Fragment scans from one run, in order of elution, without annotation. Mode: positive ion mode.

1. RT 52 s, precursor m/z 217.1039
97.994	34
98.991	4
99.993	9
106.999	54
107.999	16
108.991	5
110.007	5
116.004	54
117.004	21
119.913	3
125.011	7
126.012	5
134.976	3
137.001	59
137.042	4
137.998	26
138.998	9
140.011	11
141.006	3
146.007	100
147.006	25
148.000	8
155.009	3
156.015	3
176.006	21
177.005	9
178.010	4
201.104	3
217.105	15

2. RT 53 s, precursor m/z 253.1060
98.980	17
106.997	22
108.005	10
116.007	18
116.971	11
124.022	8
125.011	9
134.979	25
136.060	13
137.001	18
139.007	10
143.043	8
146.009	21
148.989	7
152.051	11
155.001	10
167.113	9
174.041	34
176.006	12
176.987	8
182.047	17
183.052	100
184.055	8
186.042	9
190.015	11
191.043	12
193.054	11
193.918	7
195.108	10
206.999	8
212.045	9
213.054	16
214.052	9
215.019	11
251.073	8
253.105	14

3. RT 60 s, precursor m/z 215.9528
45.950	3
97.994	14
98.985	7
99.993	5
100.986	4
106.919	2
106.947	2
106.999	36
107.995	4
108.994	2
110.006	2
116.005	62
117.003	11
118.004	2
125.011	6
134.983	2
137.001	100
137.049	2
137.998	24
138.051	2
138.995	2
140.004	4
141.006	2
145.957	2
146.006	95
147.005	21
148.008	5
155.009	2
174.993	4
176.006	29
177.004	15
178.008	2

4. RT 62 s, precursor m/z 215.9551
90.985	2
97.994	17
98.989	3
99.989	3
106.882	2
106.998	31
107.997	8
108.994	2
116.005	44
117.004	9
117.997	4
118.992	2
125.010	7
126.003	1
136.903	2
136.999	68
137.999	11
138.995	3
139.055	2
140.012	6
140.990	1
146.006	100
147.004	19
148.006	3
148.998	3
155.009	2
176.008	31
177.004	10
178.007	4

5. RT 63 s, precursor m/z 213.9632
89.979	3
90.982	2
97.993	23
98.991	2
99.990	1
106.999	37
107.997	3
108.993	4
116.004	41
117.004	3
125.008	12
126.014	3
134.976	1
136.999	70
137.059	1
137.998	10
138.996	2
140.016	2
143.045	2
146.007	100
147.004	6
148.002	2
155.009	3
174.051	2
176.008	25
177.005	6
177.994	2

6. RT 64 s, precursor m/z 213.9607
90.981	2
97.993	17
98.991	7
106.999	40
108.000	7
108.985	3
116.005	76
117.005	7
125.008	12
126.008	2
134.977	2
136.024	2
136.889	4
136.937	2
136.960	2
137.000	98
137.997	8
146.006	100
147.005	19
147.999	2
155.008	2
173.038	2
176.007	36
177.001	10

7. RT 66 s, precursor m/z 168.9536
90.005	11
99.011	22
100.007	5
108.016	31
109.017	11
119.004	4
121.994	8
123.004	4
129.011	44
130.011	21
131.006	14
131.997	6
134.951	7
135.972	5
137.005	4
138.020	100
139.015	38
140.017	14
152.002	4

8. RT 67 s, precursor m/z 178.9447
90.979	5
97.992	14
98.994	28
99.990	12
101.003	100
101.983	5
102.005	8
106.998	30
107.996	13
108.997	15
110.005	17
116.005	30
117.002	28
118.002	13
119.002	5
120.002	7
126.007	9
132.997	5
136.998	12
137.999	41
138.998	18
140.009	55
141.003	6
142.966	10
146.011	11
147.005	44
148.003	5
159.013	12

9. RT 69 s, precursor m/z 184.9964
105.979	18
106.962	9
106.979	8
107.974	5
114.985	39
115.982	9
116.908	7
117.914	5
118.900	7
123.990	33
124.860	6
124.992	6
125.991	5
132.944	8
133.001	6
134.005	5
134.921	29
137.975	5
144.987	100
145.985	28
146.983	14
147.990	11
149.953	10
150.955	16
151.930	5
152.928	7
153.953	5
153.995	14
154.957	9
154.991	12
155.958	7
155.987	13
156.958	5
167.946	9
168.926	8
169.935	7

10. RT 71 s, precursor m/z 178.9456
97.998	19
98.992	24
99.988	12
101.003	100
102.003	12
102.999	10
106.998	38
107.999	35
108.994	6
110.011	11
111.008	6
116.005	26
117.003	35
118.000	18
119.013	10
125.009	6
126.015	7
127.009	11
131.987	6
137.004	23
137.999	25
138.998	19
140.011	45
141.002	10
146.006	10
147.004	26
148.003	11
149.006	9
159.001	10

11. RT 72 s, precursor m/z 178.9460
97.995	18
98.993	11
99.992	5
101.003	100
102.999	10
106.999	34
108.001	29
108.994	18
110.011	11
115.010	5
116.006	28
117.002	16
118.001	16
119.014	6
125.009	5
125.973	11
126.008	11
131.990	6
137.001	11
138.001	17
140.011	65
141.011	9
146.004	10
147.005	12
147.097	6
148.004	12
159.010	13
162.971	9

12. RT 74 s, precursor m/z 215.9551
89.984	2
97.995	26
98.993	3
99.992	4
107.000	33
107.997	6
108.992	5
110.010	3
116.006	55
117.005	8
117.992	4
125.005	2
126.010	3
136.919	3
137.001	83
138.000	14
138.996	7
140.007	7
145.926	3
146.007	100
147.005	19
148.008	4
155.012	3
168.951	2
176.009	35
177.009	8

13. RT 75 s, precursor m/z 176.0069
89.974	3
90.983	3
97.995	41
98.992	5
99.989	5
101.000	6
106.999	70
107.996	13
108.994	5
109.984	2
116.004	100
116.968	2
117.002	14
117.993	3
118.950	2
125.008	8
126.012	1
137.000	47
137.080	2
137.958	2
137.999	9
138.985	2
140.002	2
145.969	3
146.006	71
147.002	6
148.006	2
155.004	2

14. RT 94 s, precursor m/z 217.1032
97.994	26
99.989	3
100.991	9
107.001	46
107.997	5
108.992	7
110.006	3
116.005	44
117.002	10
118.002	5
119.919	3
120.956	4
125.014	10
125.977	4
126.012	4
129.006	5
137.000	80
138.000	19
138.995	6
140.011	9
140.985	3
146.006	100
147.000	23
148.000	9
150.004	3
159.006	7
176.010	15
177.004	6
178.000	4
217.102	12

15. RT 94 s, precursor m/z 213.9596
97.993	22
98.988	3
99.988	3
107.000	25
107.994	4
108.997	3
115.931	3
116.005	76
117.004	6
125.009	13
136.914	4
136.999	100
137.037	3
137.997	21
138.994	3
146.007	89
147.004	17
155.006	4
176.008	48
177.000	10

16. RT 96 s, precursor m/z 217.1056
97.993	22
99.991	4
106.999	28
108.001	5
108.993	3
116.004	27
117.004	10
117.997	4
122.990	5
125.014	10
134.978	3
137.000	80
137.997	21
138.997	7
140.009	17
140.997	5
146.006	100
147.003	16
148.005	9
155.013	3
159.000	3
168.952	4
176.007	19
177.002	7
177.008	10
178.009	4
217.104	11

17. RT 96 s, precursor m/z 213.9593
97.994	15
98.991	4
107.000	40
107.996	8
116.004	41
116.997	7
125.008	3
137.000	70
137.060	3
137.998	11
146.006	100
147.003	19
176.008	39
177.005	6

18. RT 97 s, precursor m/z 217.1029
97.993	31
98.993	8
99.994	6
106.997	30
107.994	9
108.994	6
116.004	53
117.002	15
117.996	5
126.006	10
136.932	4
137.000	84
137.077	7
137.997	14
138.998	6
140.011	10
140.993	8
146.006	100
147.002	20
148.004	6
158.955	4
176.009	34
177.003	13
178.005	11
201.009	5
217.106	18

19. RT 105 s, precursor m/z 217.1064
97.993	27
98.999	5
107.001	40
107.992	5
108.998	15
109.992	5
116.007	45
116.998	9
124.989	5
125.012	5
126.006	4
137.000	64
137.109	4
137.999	18
138.994	6
139.999	5
141.000	5
146.007	100
147.005	43
148.005	5
149.000	5
158.949	8
176.005	22
177.009	15
177.989	5
217.103	12

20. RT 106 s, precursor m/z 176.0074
89.974	3
90.982	2
97.994	51
98.993	12
99.987	9
100.997	4
107.000	84
107.906	3
108.000	7
108.998	4
115.916	3
116.005	100
117.000	5
118.002	7
125.012	11
137.000	71
137.063	2
137.999	19
139.000	3
146.006	75
147.005	23
148.006	5

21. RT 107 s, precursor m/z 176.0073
89.978	2
97.993	31
98.992	7
99.989	3
101.000	4
102.952	2
106.999	56
107.996	13
108.991	4
116.005	100
116.897	3
117.005	9
117.998	3
121.915	3
125.010	16
126.004	3
129.984	2
134.980	4
137.000	33
137.051	4
138.002	7
138.998	2
140.007	2
146.006	52
147.006	13

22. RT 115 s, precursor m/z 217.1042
97.995	31
99.986	6
106.999	56
107.995	15
108.993	5
110.010	7
116.004	46
117.004	23
117.999	8
125.007	18
136.914	7
137.001	94
137.998	35
138.999	7
140.009	14
146.007	100
147.006	20
148.003	18
158.999	7
176.006	29
177.007	10
177.998	6

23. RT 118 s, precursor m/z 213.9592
90.987	8
97.993	14
98.990	4
107.001	50
107.995	3
108.982	4
108.998	9
116.005	45
116.992	9
117.992	6
125.010	7
137.000	88
137.998	16
138.986	3
146.006	100
147.004	15
176.006	22
177.010	10
183.048	4

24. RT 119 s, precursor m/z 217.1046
97.994	22
98.990	7
106.999	44
107.991	6
108.994	11
109.990	6
116.006	54
117.008	13
119.017	8
125.007	8
137.001	76
137.079	8
138.001	19
138.998	19
140.007	10
140.993	6
145.960	6
146.008	100
147.006	29
147.990	21
148.007	11
158.963	5
158.997	5
168.960	7
176.008	54
177.004	6
200.996	6
217.104	8

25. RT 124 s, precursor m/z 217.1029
90.980	7
97.996	25
98.993	10
99.992	11
106.999	34
108.989	7
110.004	6
116.004	73
117.001	6
118.992	6
125.006	7
126.006	12
127.009	7
137.001	91
137.998	48
138.996	16
140.010	5
140.983	5
146.006	100
147.004	25
148.003	6
158.946	5
158.999	5
176.010	21
176.995	6
177.013	18

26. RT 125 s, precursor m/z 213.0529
90.987	3
97.995	30
107.001	29
107.987	7
108.994	7
115.971	4
116.004	36
117.000	5
125.001	12
134.968	6
137.001	62
146.008	100
147.007	15
176.007	32

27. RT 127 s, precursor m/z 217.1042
97.993	38
98.994	11
99.986	6
107.000	34
107.999	10
108.995	5
116.003	56
116.999	22
118.002	4
125.013	10
134.972	7
136.999	68
137.992	23
138.999	5
140.013	12
140.998	11
146.006	100
147.005	65
147.999	16
149.007	5
155.019	8
158.955	5
159.004	11
176.004	30
177.009	6
177.993	9

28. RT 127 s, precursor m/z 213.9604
97.994	16
98.997	4
106.999	42
107.995	9
108.992	8
116.006	50
125.010	14
137.000	66
137.077	4
137.999	7
139.000	4
146.007	100
147.005	13
155.021	4
176.009	35
176.999	8

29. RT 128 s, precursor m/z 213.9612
97.996	21
99.986	12
100.988	11
106.999	42
107.987	6
108.993	6
116.004	48
117.004	22
125.006	10
126.012	7
134.977	5
137.001	93
137.998	24
146.006	100
147.006	23
155.017	6
176.006	50
177.004	9

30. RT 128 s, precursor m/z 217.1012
90.987	6
97.996	23
107.000	52
107.998	13
109.998	6
116.005	58
117.004	12
118.002	6
125.013	11
126.001	6
132.986	7
134.975	6
136.926	9
137.001	77
137.997	16
140.012	20
140.984	5
143.933	6
146.007	100
147.004	26
147.998	12
176.008	34
177.006	21
177.997	6

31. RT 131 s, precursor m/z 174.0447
97.994	33
99.986	3
106.962	3
107.000	59
108.987	4
116.005	100
116.991	3
125.011	16
137.001	34
137.993	3
146.006	26

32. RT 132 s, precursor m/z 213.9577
90.975	4
97.996	27
99.984	12
106.999	55
107.993	5
108.988	5
116.004	74
117.001	16
125.007	8
137.001	85
138.000	10
146.007	100
147.003	25
152.990	4
176.008	25
177.005	12

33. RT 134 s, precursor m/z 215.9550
89.977	4
90.983	6
95.024	4
97.993	35
98.987	5
99.990	4
106.999	28
107.997	10
108.997	4
116.004	40
117.003	11
118.007	4
119.915	6
125.011	10
126.008	6
136.937	4
137.000	61
137.998	19
138.993	4
139.057	3
140.000	3
140.014	6
146.007	100
147.006	19
148.002	3
157.008	3
159.003	3
176.007	37
177.003	12

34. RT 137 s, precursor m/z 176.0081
90.984	5
97.994	41
98.987	3
99.991	4
101.002	5
106.999	63
107.996	14
108.981	3
108.996	10
116.004	100
117.001	12
118.005	9
125.012	9
127.004	4
136.969	3
136.999	43
137.996	10
138.985	3
146.006	57
147.008	14
147.998	3
156.970	7

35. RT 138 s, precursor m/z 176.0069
89.981	3
97.994	29
98.989	6
99.994	5
101.002	5
106.999	74
107.996	5
108.988	5
116.005	100
117.003	9
118.002	10
125.011	18
126.010	3
134.982	2
137.002	29
137.081	3
138.000	9
146.007	52
147.007	14
155.018	2

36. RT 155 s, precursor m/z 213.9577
97.995	35
99.988	5
106.999	48
107.989	5
108.002	5
116.004	35
117.000	4
125.006	7
136.999	81
138.002	20
145.914	4
146.007	100
147.009	16
147.998	6
156.966	6
176.007	40
177.005	20

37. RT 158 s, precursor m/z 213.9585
90.985	5
97.993	28
98.994	6
106.999	39
107.991	8
108.991	8
116.004	52
117.003	18
125.015	15
137.001	100
137.994	17
146.006	81
146.046	6
147.005	20
155.006	6
176.011	26
177.008	18

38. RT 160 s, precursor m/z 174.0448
97.995	54
99.993	6
106.998	73
107.988	7
108.992	14
116.006	100
117.999	7
125.012	12
129.986	6
134.976	10
137.000	63
138.000	7
146.005	64
155.006	7

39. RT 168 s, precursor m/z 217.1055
97.994	33
98.996	7
99.989	7
107.000	43
107.998	13
108.995	17
116.005	41
117.000	27
125.012	13
137.000	100
137.995	20
140.011	13
146.006	62
146.997	28
148.001	14
158.998	6
176.010	29
177.003	12
217.102	13

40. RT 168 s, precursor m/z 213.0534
97.995	17
107.000	49
107.987	6
115.974	5
116.006	76
125.012	9
129.984	5
136.999	85
146.005	100
147.009	7
176.008	41
176.996	6

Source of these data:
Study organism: Fungi
MS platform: maXis
Study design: A collection of fungal isolates from varied environments profiled by LC-MS on a maXis instrument for the GNPS platform.
Method: maXis
Study: Fungi Collection
Keywords: Fungi
